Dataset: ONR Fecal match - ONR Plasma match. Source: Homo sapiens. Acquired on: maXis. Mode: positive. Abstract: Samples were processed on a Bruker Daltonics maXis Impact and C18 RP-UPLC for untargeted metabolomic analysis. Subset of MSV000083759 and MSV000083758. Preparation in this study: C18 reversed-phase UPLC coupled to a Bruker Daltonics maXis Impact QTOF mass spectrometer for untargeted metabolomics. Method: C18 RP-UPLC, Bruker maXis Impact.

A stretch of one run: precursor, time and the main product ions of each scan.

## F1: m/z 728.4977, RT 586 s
307.158:3 401.224:7 685.434:3 725.335:3 725.498:14 725.832:3 726.163:3 726.497:5 726.819:3 728.497:100

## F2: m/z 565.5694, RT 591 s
281.297:18 282.281:93 283.283:19 299.304:17 309.327:15 310.311:100 311.313:26 327.339:13 563.390:19 563.421:18

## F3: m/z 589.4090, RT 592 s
184.887:4 331.149:4 333.168:11 346.796:3 433.325:3 558.011:3 587.393:7 587.412:8 587.547:81 589.408:100

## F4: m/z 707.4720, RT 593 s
184.889:3 197.082:3 227.129:3 423.200:8 483.376:3 519.362:8 533.383:8 704.502:5 705.478:19 707.470:100

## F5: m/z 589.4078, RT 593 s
123.043:2 175.150:2 184.888:3 193.082:2 284.813:2 333.168:8 334.173:2 587.398:8 587.549:67 589.408:100

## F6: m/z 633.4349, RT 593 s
184.894:3 209.078:3 349.161:9 463.332:3 477.354:13 478.367:3 535.398:3 630.409:3 631.419:19 633.434:100

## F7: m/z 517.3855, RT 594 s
149.134:6 184.889:5 237.110:7 261.147:100 262.152:16 299.062:6 515.380:23 515.448:9 517.386:74

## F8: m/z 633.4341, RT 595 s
123.043:3 137.058:3 311.296:5 335.185:3 349.157:4 477.357:13 519.364:3 631.353:2 631.423:16 633.432:100

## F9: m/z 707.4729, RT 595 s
184.890:4 197.079:8 335.182:5 423.199:7 519.367:8 520.364:5 533.386:11 704.513:10 705.488:32 707.470:100

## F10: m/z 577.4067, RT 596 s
139.041:4 153.090:4 177.088:4 263.164:4 291.155:4 317.176:4 574.409:4 575.405:20 575.510:11 577.409:100

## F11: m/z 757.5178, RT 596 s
123.041:4 125.096:4 227.130:6 301.161:3 533.380:6 567.429:3 589.398:4 754.533:3 755.502:4 757.517:100

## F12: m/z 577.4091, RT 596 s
121.064:8 165.093:5 181.081:5 184.884:5 293.139:7 318.177:6 574.418:5 575.405:31 575.513:18 577.406:100

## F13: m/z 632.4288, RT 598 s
195.105:2 211.096:3 263.130:4 305.175:2 349.166:2 477.357:6 587.421:2 629.447:4 630.440:2 632.428:100

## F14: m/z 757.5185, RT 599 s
189.113:3 227.123:4 228.136:2 417.218:2 533.379:4 589.397:4 754.511:3 754.572:2 755.525:7 757.517:100

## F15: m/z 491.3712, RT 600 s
125.060:5 149.096:9 161.095:4 163.114:4 191.106:7 209.118:27 451.363:4 489.303:6 489.358:6 491.373:100

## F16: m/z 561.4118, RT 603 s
195.101:5 263.165:5 282.280:22 309.329:5 310.313:24 558.392:6 559.396:33 559.494:5 559.524:9 561.411:100

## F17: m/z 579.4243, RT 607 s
123.042:4 193.088:4 209.081:5 211.096:7 233.113:5 293.174:4 576.394:6 577.342:5 577.407:53 579.423:100

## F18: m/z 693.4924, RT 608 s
211.096:10 409.224:8 483.408:5 505.383:7 533.377:5 661.945:4 690.467:9 690.498:10 691.481:37 693.490:100

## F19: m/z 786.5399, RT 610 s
123.041:2 284.819:3 285.820:2 342.777:2 477.353:3 619.435:2 783.527:2 783.580:2 784.547:2 786.542:100

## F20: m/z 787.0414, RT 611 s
137.058:3 179.066:2 227.127:2 284.816:3 617.432:2 783.547:6 784.534:3 785.205:2 785.534:17 787.038:100

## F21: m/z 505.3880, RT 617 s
163.075:4 184.889:4 251.122:3 502.377:5 503.333:3 503.369:8 503.459:3 505.388:100

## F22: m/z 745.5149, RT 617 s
197.072:5 233.118:7 251.125:6 355.203:5 385.167:6 461.262:7 517.384:11 743.499:16 745.512:100

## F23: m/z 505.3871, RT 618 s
123.081:4 177.092:3 351.183:3 503.336:5 503.367:5 503.414:5 503.458:3 505.387:100

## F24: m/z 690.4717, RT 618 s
123.045:3 163.073:2 179.068:2 211.095:3 249.112:2 519.397:2 687.470:9 687.559:2 688.442:2 690.470:100

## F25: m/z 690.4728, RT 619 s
123.043:2 181.083:2 190.902:2 209.078:1 446.725:2 669.451:2 669.959:1 687.475:6 688.487:4 690.471:100

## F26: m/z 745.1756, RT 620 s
253.104:4 284.815:3 517.390:4 577.413:4 742.527:5 743.496:18 743.554:9 745.178:100

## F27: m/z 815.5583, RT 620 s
215.143:2 244.143:2 525.356:3 645.464:3 679.462:3 812.573:4 813.460:3 813.575:7 815.561:100

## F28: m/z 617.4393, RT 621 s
331.955:10 333.167:17 393.970:17 415.973:11 455.987:15 475.996:17 477.990:32 540.008:76 558.017:22 617.439:100

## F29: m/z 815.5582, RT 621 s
123.044:4 389.247:3 813.508:4 813.557:3 815.559:100

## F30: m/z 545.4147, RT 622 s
111.007:2 261.146:100 262.150:21 263.128:3 298.345:5 545.416:67
